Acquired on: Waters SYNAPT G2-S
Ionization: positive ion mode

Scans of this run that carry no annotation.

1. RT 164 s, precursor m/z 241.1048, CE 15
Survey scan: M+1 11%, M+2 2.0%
147.9836 / 999, 163.0066 / 658, 155.0906 / 470, 128.0633 / 462, 228.0925 / 412, 198.0923 / 369
152.0626 / 289, 156.0988 / 267, 154.0651 / 253, 162.0002 / 253, 212.0559 / 231, 198.0669 / 217
107.0494 / 210, 123.0274 / 210, 131.0848 / 202, 141.0585 / 202, 200.1108 / 202, 152.0038 / 195
157.0605 / 195, 166.0499 / 195, 170.0984 / 188, 179.0875 / 181, 197.0939 / 166, 138.9824 / 164
161.9749 / 159, 103.0493 / 152, 151.0238 / 152, 197.0601 / 152, 165.9936 / 137, 205.1215 / 137
228.1268 / 137, 128.0482 / 123, 122.0240 / 116, 160.9897 / 116, 200.0876 / 116, 117.0685 / 108

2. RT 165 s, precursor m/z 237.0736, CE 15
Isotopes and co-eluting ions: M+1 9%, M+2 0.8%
116.0559 / 999, 119.0886 / 751, 152.0607 / 738, 164.9350 / 738, 154.2008 / 722, 106.0735 / 707
137.0963 / 692, 184.1135 / 676, 188.1493 / 630, 178.1310 / 615, 216.9209 / 615, 117.9353 / 595
134.0591 / 584, 145.1587 / 569, 147.1907 / 569, 130.0680 / 564, 117.0818 / 538, 109.0660 / 522
105.0692 / 507, 170.1041 / 507, 201.1788 / 507, 211.0903 / 507, 163.0358 / 492, 163.0861 / 492
118.0653 / 489, 117.9388 / 481, 164.0870 / 476, 207.0506 / 476, 127.0574 / 458, 162.8225 / 446
219.0536 / 446, 163.8824 / 443, 177.0693 / 430, 181.1320 / 430, 199.9319 / 430, 132.0800 / 430

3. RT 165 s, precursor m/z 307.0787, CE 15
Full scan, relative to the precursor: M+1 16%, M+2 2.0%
163.0075 / 999, 147.9836 / 633, 147.0102 / 248, 226.9690 / 129, 148.9862 / 71, 181.0149 / 48
165.9937 / 37, 144.9980 / 35, 177.0665 / 34, 178.0789 / 33, 249.8621 / 33, 131.1052 / 31
139.0081 / 30, 165.0231 / 28, 199.0225 / 28, 171.0675 / 26, 187.0566 / 26, 235.0566 / 25
119.9898 / 24, 209.8779 / 24, 235.1108 / 24, 243.1012 / 24, 166.0880 / 23, 108.9981 / 22
244.9798 / 21, 118.0677 / 21, 227.1065 / 21, 126.9490 / 20, 178.1244 / 20, 228.0879 / 20
252.1231 / 20

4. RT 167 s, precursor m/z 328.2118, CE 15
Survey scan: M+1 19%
163.0072 / 999, 147.9831 / 718, 328.2110 / 557, 158.1000 / 450, 144.1026 / 400, 107.0851 / 282
191.0392 / 268, 158.0955 / 250, 171.0830 / 231, 170.0936 / 225, 215.0556 / 193, 105.0700 / 189
123.0796 / 157, 152.1181 / 153, 139.0393 / 146, 116.9921 / 139, 131.0836 / 139, 163.9577 / 139
183.0519 / 125, 185.1070 / 125, 187.1206 / 125, 108.9612 / 121, 116.0610 / 121, 148.9971 / 121
210.0933 / 121, 109.1081 / 116, 106.0372 / 114, 147.0104 / 114, 178.0884 / 114, 109.1042 / 114
206.0642 / 111, 217.9013 / 107, 129.0657 / 104, 133.0751 / 104, 226.0286 / 104, 255.1411 / 104

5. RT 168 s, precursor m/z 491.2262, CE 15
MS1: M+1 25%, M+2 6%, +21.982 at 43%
181.1020 / 999, 367.1908 / 652, 237.1255 / 549, 163.0732 / 523, 169.1021 / 493, 180.0945 / 483
185.0950 / 475, 305.1203 / 462, 275.1105 / 438, 121.1020 / 428, 251.1102 / 408, 209.0973 / 392
233.0980 / 392, 163.0078 / 388, 211.1126 / 383, 455.2065 / 380, 229.0573 / 376, 307.1330 / 376
349.1791 / 374, 145.0662 / 371, 231.1141 / 367, 315.9389 / 363, 289.1182 / 358, 187.0737 / 355
227.1402 / 351, 195.1155 / 339, 377.1778 / 336, 315.1333 / 334, 261.1304 / 330, 145.1019 / 330
437.1951 / 319, 245.1283 / 310, 183.0797 / 310, 329.6902 / 301, 339.1975 / 300, 194.1064 / 293

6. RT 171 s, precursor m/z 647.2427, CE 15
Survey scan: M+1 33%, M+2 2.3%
471.2124 / 999, 205.0517 / 303, 472.2167 / 212, 234.0074 / 177, 322.0286 / 166, 647.2415 / 156
451.1108 / 148, 238.1124 / 145, 169.1336 / 133, 279.1543 / 116, 473.2149 / 110, 460.9944 / 108
321.1424 / 106, 235.0282 / 102, 262.1119 / 98, 287.1068 / 98, 283.0473 / 91, 216.0001 / 87
100.0779 / 86, 199.0256 / 85, 262.1031 / 85, 205.0459 / 80, 472.2063 / 79, 603.2336 / 77
355.1304 / 75, 410.1236 / 71, 453.0513 / 71, 483.2406 / 71, 275.1302 / 69, 264.0211 / 68
149.0254 / 67, 405.1087 / 67, 177.0544 / 66, 173.1271 / 64, 291.9490 / 64, 393.9561 / 64

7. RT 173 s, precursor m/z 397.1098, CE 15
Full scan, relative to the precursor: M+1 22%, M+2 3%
221.0789 / 999, 229.2861 / 104, 134.0642 / 92, 222.0810 / 85, 233.0692 / 81, 105.0732 / 77
390.6511 / 77, 250.0731 / 75, 193.1039 / 68, 181.0985 / 67, 187.0806 / 65, 279.7900 / 63
216.0961 / 61, 204.0798 / 60, 213.0602 / 60, 270.9158 / 60, 139.9561 / 58, 293.3346 / 58
232.0948 / 57, 133.0625 / 56, 263.1341 / 56, 173.0923 / 54, 370.3796 / 54, 375.2231 / 54
359.8807 / 50, 193.0737 / 49, 150.8055 / 47, 220.1004 / 47, 255.0849 / 47, 303.1673 / 47
338.2008 / 47, 201.0595 / 46, 301.0948 / 46, 349.1725 / 46, 386.3368 / 46, 323.1591 / 45

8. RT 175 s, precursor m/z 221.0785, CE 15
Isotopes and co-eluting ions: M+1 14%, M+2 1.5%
105.0714 / 999, 146.0881 / 761, 120.0786 / 689, 194.1205 / 547, 133.9104 / 511, 207.1157 / 476
165.0920 / 464, 186.0250 / 404, 121.0308 / 402, 124.0330 / 392, 161.9991 / 357, 165.0722 / 333
178.0507 / 333, 160.0768 / 321, 195.1138 / 321, 191.0725 / 274, 140.9604 / 273, 124.0086 / 238
129.0700 / 226, 150.9692 / 226, 155.0967 / 214, 213.0514 / 214, 136.0754 / 202, 149.1321 / 202
162.0949 / 202, 131.0823 / 198, 146.0982 / 190, 147.1189 / 190

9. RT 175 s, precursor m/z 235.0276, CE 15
109.0651 / 999, 132.9013 / 963, 148.0766 / 893, 176.0789 / 786, 120.0810 / 723, 101.0205 / 680
147.0793 / 680, 154.1328 / 638, 152.9040 / 595, 213.0496 / 553, 132.9076 / 536, 165.0654 / 510
131.9646 / 468, 133.9123 / 446, 179.1510 / 446, 178.0303 / 425, 219.1023 / 422, 121.0695 / 404
154.9018 / 404, 151.9214 / 400, 133.9782 / 383, 147.9114 / 383, 172.0766 / 383, 153.9061 / 361
175.0366 / 340, 219.0246 / 340, 124.9753 / 319, 138.8875 / 319, 139.9823 / 319, 178.9107 / 298

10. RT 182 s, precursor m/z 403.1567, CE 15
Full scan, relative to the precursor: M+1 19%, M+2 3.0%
155.0581 / 999, 223.0641 / 966, 227.1325 / 852, 229.1135 / 786, 105.0707 / 753, 136.0776 / 737
207.0091 / 737, 212.1001 / 720, 256.9970 / 704, 118.9229 / 622, 277.0115 / 606, 168.0565 / 590
168.9908 / 557, 220.9606 / 524, 166.0240 / 491, 264.1192 / 491, 227.1652 / 475, 365.0831 / 475
113.9757 / 459, 164.1492 / 459, 168.0776 / 459, 191.1084 / 459, 152.0162 / 442, 121.1029 / 426
146.0331 / 426, 243.1142 / 426, 316.1255 / 426, 201.9876 / 410, 229.0778 / 410, 149.0568 / 393
316.0753 / 393, 147.9951 / 389, 122.9932 / 377, 230.0702 / 377, 286.1427 / 377, 376.2097 / 377

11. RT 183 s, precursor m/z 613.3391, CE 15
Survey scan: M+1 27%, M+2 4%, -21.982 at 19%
613.3345 / 999, 411.2723 / 354, 209.0555 / 290, 586.1511 / 251, 137.0628 / 245, 349.1420 / 245
399.1308 / 245, 240.1367 / 238, 260.1424 / 232, 493.1736 / 219, 318.0209 / 213, 366.0046 / 213
527.0200 / 206, 253.0469 / 200, 301.0006 / 200, 112.9601 / 193, 281.1369 / 187, 429.0989 / 187
246.9901 / 180, 431.0599 / 180, 436.0213 / 180, 183.1140 / 174, 315.0619 / 174, 336.1165 / 174
228.0230 / 168, 261.1276 / 168, 253.0852 / 161, 378.9641 / 155, 383.1387 / 155, 580.1333 / 155
606.2284 / 155, 416.1313 / 142, 451.0227 / 142, 478.1990 / 142, 535.1463 / 142, 552.2878 / 142

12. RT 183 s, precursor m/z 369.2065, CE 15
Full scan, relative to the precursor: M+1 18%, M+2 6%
185.0919 / 999, 139.9942 / 876, 175.0590 / 845, 231.0288 / 722, 162.0701 / 661, 249.0442 / 615
329.0641 / 599, 208.0850 / 584, 223.2155 / 538, 134.0641 / 522, 135.0605 / 492, 293.1496 / 492
263.1161 / 461, 267.0597 / 461, 221.1028 / 446, 159.9970 / 430, 199.0285 / 430, 202.0246 / 430
327.1009 / 430, 335.8816 / 430, 130.0523 / 415, 219.1410 / 415, 277.0839 / 415, 195.0616 / 400
287.1010 / 400, 135.1164 / 384, 147.9818 / 384, 156.8808 / 384, 163.0385 / 384, 365.8750 / 384
318.0907 / 369, 174.0547 / 353, 173.0786 / 352, 191.0381 / 338, 199.0392 / 338, 268.1102 / 323

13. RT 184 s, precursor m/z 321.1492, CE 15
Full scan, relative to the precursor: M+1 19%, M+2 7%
124.9891 / 999, 154.9807 / 962, 219.0736 / 870, 263.0604 / 851, 195.0648 / 814, 205.0591 / 721
120.0446 / 684, 175.1118 / 666, 192.9687 / 647, 178.0099 / 629, 198.0493 / 611, 253.0367 / 611
202.0950 / 592, 228.0131 / 592, 221.0541 / 582, 130.0507 / 555, 100.9340 / 537, 307.0674 / 537
212.1065 / 518, 118.0654 / 500, 141.0020 / 498, 202.8329 / 481, 241.0793 / 481, 177.0198 / 480
147.0787 / 462, 221.0477 / 448, 187.0954 / 444, 246.1276 / 444, 139.0545 / 426, 216.0078 / 426
290.0746 / 426, 196.0146 / 407, 225.1347 / 407, 264.0476 / 407, 118.9201 / 389, 247.0541 / 389

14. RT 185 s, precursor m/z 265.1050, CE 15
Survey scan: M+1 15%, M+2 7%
198.0545 / 999, 130.0498 / 887, 109.0685 / 350, 177.0821 / 287, 163.0412 / 262, 139.0081 / 250
195.7848 / 250, 219.0828 / 231, 160.0080 / 219, 171.0668 / 219, 179.0045 / 206, 204.0955 / 206
134.9894 / 200, 107.0625 / 194, 205.0576 / 194, 103.0556 / 181, 133.9821 / 181, 150.9154 / 181
196.0918 / 181, 135.0783 / 181, 147.0104 / 175, 263.2899 / 169, 187.1157 / 162, 208.9512 / 162
134.0515 / 162, 132.9031 / 156, 239.7440 / 156, 197.0816 / 150, 128.0616 / 144, 179.0346 / 144
258.0008 / 143, 132.0530 / 137, 133.9101 / 137, 129.0697 / 131, 156.8857 / 131, 220.1548 / 131

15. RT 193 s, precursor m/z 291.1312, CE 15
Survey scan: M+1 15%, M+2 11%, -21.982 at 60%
189.0225 / 999, 123.0427 / 799, 131.0903 / 678, 147.0793 / 551, 169.0600 / 517, 147.0580 / 505
168.9858 / 505, 230.0838 / 505, 184.1216 / 493, 226.1222 / 459, 142.0771 / 436, 248.0592 / 436
126.0706 / 425, 234.9695 / 425, 205.1492 / 413, 112.0178 / 413, 144.0974 / 402, 274.1035 / 390
280.0905 / 390, 116.0790 / 379, 141.0175 / 379, 282.7261 / 379, 123.0465 / 371, 112.0370 / 368
127.9202 / 368, 223.0615 / 368, 118.0084 / 356, 145.1023 / 356, 147.0475 / 356, 117.0181 / 344
119.8770 / 333, 134.0009 / 330, 152.0318 / 321, 189.0356 / 321, 190.9779 / 321, 160.9573 / 310

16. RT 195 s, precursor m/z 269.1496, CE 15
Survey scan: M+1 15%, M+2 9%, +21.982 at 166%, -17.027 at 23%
181.0830 / 999, 175.1097 / 674, 206.0894 / 662, 206.1525 / 662, 252.1006 / 662, 131.0499 / 649
171.0316 / 612, 111.0818 / 549, 129.0666 / 512, 183.0676 / 500, 148.0855 / 487, 182.0509 / 462
207.0317 / 450, 225.1051 / 425, 209.9583 / 412, 107.0477 / 386, 212.0493 / 375, 215.0760 / 375
156.8965 / 362, 119.0457 / 350, 195.0140 / 350, 139.0212 / 337, 115.0521 / 334, 210.0786 / 312
182.0833 / 300, 183.0549 / 300, 227.1164 / 300, 173.1358 / 287, 188.0014 / 287, 234.0875 / 287
144.1020 / 286, 183.9964 / 284, 107.0772 / 275, 126.0443 / 275, 187.0030 / 275, 177.1019 / 262

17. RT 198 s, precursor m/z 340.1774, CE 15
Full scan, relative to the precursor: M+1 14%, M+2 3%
336.8769 / 999, 223.0358 / 934, 241.0827 / 868, 160.0913 / 720, 111.0450 / 704, 198.0954 / 672
240.0251 / 672, 340.1812 / 655, 233.0885 / 622, 326.1755 / 524, 163.1127 / 508, 227.0471 / 508
273.9207 / 491, 160.0794 / 459, 175.0050 / 459, 223.0437 / 444, 204.1052 / 442, 141.9691 / 426
201.7760 / 426, 133.9833 / 424, 201.1029 / 424, 197.1032 / 410, 120.9995 / 393, 229.0481 / 393
238.0483 / 393, 263.0880 / 393, 219.0764 / 377, 128.0622 / 360, 187.0608 / 360, 188.0714 / 360
205.9451 / 360, 239.1232 / 360, 242.0711 / 360, 269.9670 / 360, 279.1249 / 344, 302.0777 / 328

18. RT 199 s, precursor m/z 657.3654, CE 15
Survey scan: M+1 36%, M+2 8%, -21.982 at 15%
657.3658 / 999, 303.0871 / 645, 304.0885 / 545, 597.1404 / 527, 207.1009 / 445, 132.0169 / 427
221.0903 / 400, 545.1671 / 382, 352.8665 / 364, 209.0419 / 336, 306.1625 / 318, 345.1471 / 309
524.3206 / 282, 208.0739 / 272, 481.5702 / 255, 632.7225 / 255, 285.0568 / 236, 378.9494 / 236
200.0289 / 227, 636.9640 / 227, 464.9770 / 218, 475.0779 / 218, 153.0222 / 209, 178.0566 / 209
135.1164 / 200, 322.0011 / 200, 337.0374 / 200, 278.1138 / 191, 297.1002 / 191, 320.1759 / 191
406.1297 / 191, 478.8766 / 191, 199.0718 / 189, 345.0772 / 182, 391.1760 / 182, 519.0090 / 182

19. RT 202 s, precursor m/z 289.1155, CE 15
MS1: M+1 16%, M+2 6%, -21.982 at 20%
289.1198 / 999, 201.0989 / 594, 202.0834 / 353, 226.0841 / 353, 174.1533 / 330, 214.0877 / 260
212.8702 / 247, 133.9896 / 241, 146.0974 / 217, 139.0385 / 212, 145.8575 / 188, 173.0458 / 182
175.0075 / 182, 262.0903 / 165, 128.8695 / 153, 216.9516 / 153, 201.1617 / 147, 243.0786 / 147
266.8060 / 147, 179.0056 / 141, 204.1037 / 135, 216.7855 / 135, 226.9450 / 135, 214.1197 / 135
121.1006 / 124, 155.0718 / 124, 187.9933 / 124, 225.9750 / 124, 246.0944 / 124, 137.8812 / 118
161.0187 / 118, 247.9730 / 118, 124.9892 / 112, 144.0121 / 112, 161.1086 / 112, 214.0693 / 112

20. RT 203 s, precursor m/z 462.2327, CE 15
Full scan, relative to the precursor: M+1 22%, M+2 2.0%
462.2335 / 999, 207.0676 / 400, 287.1271 / 250, 123.0824 / 166, 277.0768 / 160, 283.0399 / 150
141.0187 / 140, 165.0623 / 140, 227.7623 / 133, 204.9814 / 130, 452.0588 / 130, 287.1714 / 117
297.1369 / 117, 181.0541 / 114, 287.0922 / 111, 332.1630 / 111, 370.1471 / 107, 452.9101 / 101
458.0741 / 101, 214.0430 / 98, 296.9928 / 98, 349.8639 / 98, 352.9377 / 98, 253.0054 / 94
355.1894 / 91, 421.9744 / 91, 435.1433 / 91, 128.0706 / 88, 251.1418 / 88, 293.0910 / 88
203.1037 / 85, 369.9873 / 85, 110.0958 / 81, 239.1082 / 81, 418.1526 / 81, 289.1484 / 80

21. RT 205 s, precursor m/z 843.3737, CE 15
843.3759 / 999, 748.8109 / 186, 825.9614 / 148, 752.8914 / 108, 836.6323 / 105, 692.8028 / 104
242.1999 / 99, 219.0545 / 87, 553.5729 / 86, 196.2038 / 84, 719.1443 / 82, 596.8865 / 79
638.8596 / 78, 828.1276 / 78, 416.1181 / 73, 768.5923 / 73, 786.5886 / 67, 464.3427 / 66
586.2575 / 64, 628.0939 / 64, 676.6495 / 64, 645.5399 / 63, 343.8439 / 61, 479.1027 / 61
809.6116 / 61, 833.1044 / 61, 227.1844 / 60, 710.7169 / 60, 378.1816 / 58, 360.1793 / 57
376.9394 / 57, 724.2517 / 55, 826.7193 / 55, 665.5252 / 53, 782.8292 / 53, 306.1603 / 52

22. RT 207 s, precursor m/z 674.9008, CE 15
669.2822 / 999, 479.0901 / 826, 301.1329 / 723, 117.0730 / 691, 574.3557 / 670, 237.0401 / 490
130.0632 / 489, 655.3563 / 478, 254.0261 / 404, 277.1199 / 393, 107.0487 / 383, 493.1453 / 372
241.0963 / 361, 284.1276 / 351, 585.0082 / 351, 225.0420 / 340, 420.9559 / 340, 135.9984 / 330
345.1088 / 319, 418.1847 / 319, 534.9323 / 319, 196.0856 / 308, 140.0534 / 298, 402.1020 / 298
539.7352 / 298, 596.2270 / 298, 631.6945 / 298, 479.0968 / 288, 169.0590 / 287, 339.1458 / 287
380.7025 / 287, 462.9959 / 287, 629.5055 / 287, 187.1491 / 276, 369.0381 / 276, 426.7676 / 276

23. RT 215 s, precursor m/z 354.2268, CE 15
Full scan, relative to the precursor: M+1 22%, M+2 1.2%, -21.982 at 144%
336.1224 / 999, 128.0686 / 626, 290.1757 / 370, 171.0129 / 318, 148.1192 / 284, 269.0971 / 232
124.0048 / 218, 108.9943 / 199, 274.0266 / 199, 233.8586 / 192, 129.0740 / 185, 154.9801 / 185
242.0473 / 172, 252.1179 / 172, 341.1647 / 159, 137.0414 / 146, 139.9910 / 146, 164.0389 / 146
198.1507 / 146, 201.0208 / 146, 233.8283 / 146, 120.1499 / 139, 191.0868 / 139, 244.1014 / 139
314.1045 / 139, 354.2261 / 139, 135.0118 / 132, 233.9888 / 132, 122.8770 / 126, 126.0344 / 126
150.0529 / 126, 152.0637 / 126, 159.0099 / 126, 165.8725 / 126, 173.9455 / 126, 204.0393 / 126

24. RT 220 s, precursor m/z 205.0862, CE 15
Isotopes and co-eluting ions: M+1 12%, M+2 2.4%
108.9974 / 999, 132.9030 / 934, 120.0807 / 782, 168.9231 / 565, 105.0736 / 500, 119.0147 / 477
102.0495 / 434, 143.0858 / 429, 121.0236 / 425, 149.0932 / 413, 116.0501 / 369, 135.0455 / 348
152.0864 / 348, 130.9071 / 326, 131.0481 / 326, 134.0364 / 326, 149.1130 / 326, 162.0551 / 326
163.0864 / 326, 163.1120 / 326, 137.1040 / 304

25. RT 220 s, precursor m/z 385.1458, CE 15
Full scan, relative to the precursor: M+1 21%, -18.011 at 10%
175.0212 / 999, 189.8643 / 803, 204.0225 / 767, 212.9608 / 767, 188.9535 / 678, 237.0800 / 678
212.1118 / 624, 212.1367 / 624, 210.0318 / 589, 121.1006 / 518, 139.0547 / 518, 207.8814 / 518
215.9786 / 500, 275.9690 / 500, 310.7975 / 464, 123.0265 / 428, 147.9972 / 428, 251.1315 / 428
357.8885 / 428, 133.1043 / 427, 295.1070 / 410, 298.8720 / 410, 314.1082 / 410, 169.0943 / 392
105.0713 / 375, 367.1724 / 375, 277.8303 / 373, 171.1169 / 357, 212.1231 / 357, 212.1646 / 357
291.1116 / 357, 296.2550 / 357, 149.0952 / 354, 214.1018 / 339, 284.7876 / 339, 298.0355 / 339

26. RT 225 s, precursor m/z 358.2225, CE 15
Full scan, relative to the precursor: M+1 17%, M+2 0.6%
133.1026 / 999, 358.2210 / 623, 197.1218 / 428, 248.0670 / 421, 170.9917 / 401, 319.7919 / 374
109.0993 / 326, 117.0712 / 326, 239.1341 / 326, 151.1141 / 313, 334.1096 / 272, 146.0993 / 265
246.0077 / 265, 258.8370 / 265, 123.0438 / 251, 103.0413 / 245, 175.8087 / 245, 227.0445 / 238
295.1718 / 231, 179.1017 / 224, 239.1183 / 224, 105.0728 / 217, 162.0175 / 197, 279.8655 / 197
238.1359 / 190, 284.1028 / 184, 121.1006 / 183, 110.1061 / 177, 199.0777 / 163, 173.1301 / 156
236.9741 / 156, 323.0569 / 156, 122.0765 / 150, 211.0065 / 150, 253.1025 / 150, 293.9676 / 150

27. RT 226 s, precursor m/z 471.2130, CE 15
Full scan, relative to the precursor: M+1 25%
205.0501 / 999, 295.1887 / 754, 100.0766 / 464, 297.1649 / 421, 471.2191 / 403, 295.1126 / 386
296.1881 / 385, 245.1180 / 377, 388.0156 / 368, 295.1523 / 358, 132.0810 / 324, 347.3236 / 315
297.1743 / 314, 263.0006 / 307, 294.1768 / 307, 355.1205 / 298, 276.0438 / 289, 139.9561 / 272
109.0309 / 245, 331.1574 / 237, 408.1195 / 237, 295.1449 / 232, 223.0408 / 228, 435.2041 / 228
457.8224 / 228, 169.1334 / 226, 199.0348 / 210, 326.1873 / 210, 383.0963 / 210, 229.1055 / 202
321.1386 / 193, 339.1812 / 193, 281.0931 / 184, 332.1524 / 184, 214.9738 / 175, 216.1450 / 175

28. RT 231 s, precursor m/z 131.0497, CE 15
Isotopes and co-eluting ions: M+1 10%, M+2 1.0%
131.0472 / 999, 115.5794 / 806, 104.0561 / 677, 128.5383 / 483

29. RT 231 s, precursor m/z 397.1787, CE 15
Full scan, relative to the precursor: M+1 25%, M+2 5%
308.1275 / 999, 332.8713 / 372, 118.0753 / 322, 316.1340 / 302, 118.0544 / 268, 207.1017 / 258
340.0574 / 233, 211.0416 / 213, 278.0379 / 213, 310.1207 / 208, 189.0912 / 203, 222.1083 / 193
234.8356 / 193, 308.1363 / 174, 317.1375 / 174, 215.0130 / 164, 105.0700 / 159, 217.0882 / 154
285.2563 / 154, 153.0008 / 153, 145.0623 / 144, 157.0664 / 138, 145.1007 / 134, 181.0321 / 134
335.1492 / 134, 191.0444 / 129, 232.0593 / 129, 131.0463 / 124, 179.0875 / 124, 214.0431 / 124
227.0170 / 124, 304.0182 / 124, 334.1423 / 124, 164.0671 / 124, 161.0800 / 119, 292.0591 / 119

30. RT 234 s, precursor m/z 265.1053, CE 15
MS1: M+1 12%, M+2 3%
119.0497 / 999, 165.0738 / 749, 137.0241 / 644, 159.1495 / 618, 105.0713 / 552, 206.0076 / 539
148.9232 / 500, 152.9062 / 460, 132.9046 / 445, 182.8816 / 434, 126.0925 / 408, 157.1732 / 368
192.0667 / 368, 209.0467 / 368, 150.0174 / 365, 226.9286 / 355, 177.0228 / 342, 121.0997 / 329
147.0403 / 315, 173.9201 / 315, 165.0506 / 305, 178.0335 / 289, 209.1353 / 289, 227.1197 / 289
140.8973 / 276, 180.8702 / 276, 193.0856 / 276, 151.8412 / 263, 114.0510 / 262, 137.0312 / 259
156.8884 / 250, 207.9411 / 250, 223.0661 / 250, 107.0499 / 249, 151.0363 / 237, 159.0475 / 237

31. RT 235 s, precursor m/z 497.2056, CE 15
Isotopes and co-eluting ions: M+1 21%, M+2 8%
325.1951 / 999, 321.1438 / 606, 354.1688 / 572, 265.9986 / 516, 276.1426 / 516, 287.1052 / 472
417.6766 / 449, 459.1105 / 447, 248.7880 / 438, 180.0254 / 415, 227.0636 / 415, 351.8372 / 415
353.9331 / 415, 446.1830 / 404, 306.0464 / 382, 365.0922 / 382, 431.8253 / 382, 459.7795 / 359
127.0795 / 337, 357.0538 / 337, 303.1583 / 326, 481.2443 / 326, 165.0232 / 324, 228.0965 / 314
281.0820 / 314, 435.9420 / 314, 321.0653 / 303, 464.1148 / 303, 109.0315 / 281, 229.0665 / 281
295.9750 / 281, 320.9822 / 281, 396.9550 / 281, 180.1054 / 270, 339.1784 / 270, 351.0742 / 270

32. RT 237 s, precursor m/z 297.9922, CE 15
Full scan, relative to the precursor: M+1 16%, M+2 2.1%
152.0048 / 999, 132.9718 / 962, 160.9892 / 898, 278.1826 / 764, 125.0428 / 753, 116.9996 / 704
169.0871 / 692, 117.0033 / 669, 269.1861 / 599, 262.2885 / 557, 105.0344 / 547, 118.9202 / 547
160.8941 / 506, 161.8047 / 485, 227.1230 / 484, 213.2585 / 475, 179.0736 / 464, 199.0834 / 464
228.2509 / 444, 129.9776 / 433, 186.0482 / 423, 251.2874 / 402, 275.1115 / 402, 162.1883 / 392
119.0886 / 380, 147.9969 / 371, 162.9514 / 371, 250.1523 / 371, 123.9187 / 371, 134.9742 / 360
161.0548 / 351, 123.0929 / 350, 136.9312 / 340, 137.8921 / 340, 178.0653 / 330, 150.9887 / 320

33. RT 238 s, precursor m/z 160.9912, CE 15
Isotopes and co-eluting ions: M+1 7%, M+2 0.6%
141.0669 / 999, 145.0241 / 783, 144.0443 / 702, 146.0657 / 567, 146.0728 / 540, 133.1030 / 432
145.0979 / 432, 127.9660 / 405, 153.0226 / 399, 128.0633 / 378, 145.0665 / 378

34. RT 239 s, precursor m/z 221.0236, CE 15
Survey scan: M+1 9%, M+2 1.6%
117.0029 / 999, 160.9933 / 717, 106.0730 / 342, 160.9883 / 290, 115.0539 / 280, 161.1270 / 272
177.0519 / 238, 137.9768 / 237, 140.9695 / 224, 116.0600 / 223, 205.0896 / 203, 168.0909 / 175
203.1070 / 175, 118.0059 / 161, 118.9263 / 161, 163.0442 / 147, 194.1045 / 146, 206.0493 / 140
135.9587 / 138, 105.0673 / 133, 160.8822 / 133, 116.9967 / 126, 158.0264 / 124, 181.0155 / 119
208.1004 / 119, 119.0100 / 116, 138.9691 / 105, 119.0850 / 98, 152.0615 / 98, 166.0129 / 98

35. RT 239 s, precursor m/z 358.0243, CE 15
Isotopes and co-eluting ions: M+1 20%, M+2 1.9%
148.9928 / 999, 226.0079 / 540, 192.9817 / 349, 105.0339 / 290, 152.0621 / 192, 218.9617 / 163
174.9706 / 160, 167.0042 / 109, 253.9998 / 92, 132.9730 / 91, 254.0062 / 90, 235.9913 / 84
198.0114 / 82, 207.9959 / 79, 235.9866 / 78, 208.0008 / 76, 210.9920 / 70, 149.9914 / 64
297.9943 / 62, 149.9962 / 60, 195.9948 / 54, 236.9743 / 53, 123.1178 / 42, 297.9868 / 41
227.0117 / 40, 182.1188 / 38, 287.0952 / 38, 246.0866 / 36, 108.0527 / 33, 146.9753 / 32
196.0200 / 29, 150.9855 / 27, 255.1129 / 27, 150.9795 / 27, 223.8772 / 26, 191.9965 / 26

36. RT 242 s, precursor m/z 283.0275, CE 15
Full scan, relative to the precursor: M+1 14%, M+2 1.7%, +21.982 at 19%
110.0705 / 999, 160.9899 / 758, 156.0782 / 456, 215.1776 / 326, 143.0884 / 260, 114.0243 / 255
118.0086 / 255, 150.0785 / 255, 200.0738 / 217, 195.0847 / 212, 228.1011 / 206, 202.0203 / 201
129.0681 / 179, 116.9995 / 170, 221.8575 / 168, 203.0042 / 163, 175.9783 / 159, 120.0452 / 152
235.0944 / 152, 268.1316 / 152, 183.0814 / 141, 199.1119 / 141, 227.0663 / 136, 131.0697 / 130
168.0955 / 130, 122.0594 / 125, 106.0617 / 119, 153.0563 / 119, 207.9461 / 119, 117.0035 / 118
148.9886 / 113, 134.0977 / 109, 148.0510 / 109, 163.0273 / 108, 119.9699 / 103, 198.0413 / 103

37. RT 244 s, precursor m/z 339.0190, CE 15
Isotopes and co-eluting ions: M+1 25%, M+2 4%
226.0074 / 999, 132.9743 / 261, 105.0330 / 233, 152.0630 / 233, 198.0125 / 169, 272.0185 / 131
254.0017 / 130, 297.9899 / 103, 227.0142 / 103, 227.0070 / 87, 207.9980 / 80, 204.0027 / 72
198.0048 / 59, 154.0760 / 59, 158.9875 / 59, 153.0629 / 56, 157.0197 / 56, 192.9838 / 56
207.0663 / 56, 173.0684 / 54, 207.9928 / 54, 266.1188 / 53, 152.0211 / 53, 142.0805 / 50
310.3161 / 50, 160.9933 / 49, 323.0843 / 47, 301.0703 / 46, 195.9976 / 45, 225.0055 / 45
186.0238 / 45, 147.9633 / 45, 197.0044 / 43, 171.9935 / 43, 113.9515 / 42, 182.1070 / 42

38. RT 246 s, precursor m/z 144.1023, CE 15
144.1027 / 999, 127.0559 / 246, 105.0714 / 181

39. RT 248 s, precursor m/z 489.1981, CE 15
227.0585 / 999, 330.7667 / 923, 410.0482 / 773, 368.1508 / 716, 489.1942 / 698, 197.0794 / 679
304.0856 / 679, 327.7707 / 622, 265.0361 / 584, 214.0439 / 565, 238.9884 / 565, 310.1083 / 547
410.1877 / 547, 188.0357 / 528, 389.1740 / 528, 249.9203 / 509, 265.9031 / 490, 299.9965 / 490
304.0152 / 490, 316.1307 / 471, 362.0560 / 471, 166.9774 / 452, 335.1892 / 452, 480.2712 / 452
169.0695 / 434, 199.0830 / 415, 379.0619 / 415, 134.0963 / 396, 209.0436 / 377, 213.0897 / 377
261.1229 / 377, 111.0438 / 372, 147.0880 / 358, 153.0182 / 358, 271.0981 / 358, 285.0710 / 358

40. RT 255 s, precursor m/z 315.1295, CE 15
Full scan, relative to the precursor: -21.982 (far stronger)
137.0601 / 999, 121.0663 / 896, 315.1316 / 485, 150.9177 / 344, 119.0529 / 270, 173.0314 / 264
134.9738 / 251, 199.1891 / 251, 130.0679 / 245, 271.1383 / 227, 145.1059 / 215, 162.1129 / 202
229.1202 / 202, 263.1022 / 190, 144.0988 / 186, 200.0877 / 184, 276.0156 / 184, 164.0251 / 172
198.9732 / 172, 227.9570 / 166, 229.9435 / 166, 231.8876 / 160, 216.9273 / 159, 169.0643 / 153
144.1047 / 152, 214.9177 / 147, 210.0048 / 135, 192.8906 / 129, 145.0551 / 123, 251.1369 / 123
130.0309 / 122, 149.9934 / 122, 141.0384 / 117, 145.0666 / 117, 179.0694 / 117, 209.8746 / 117
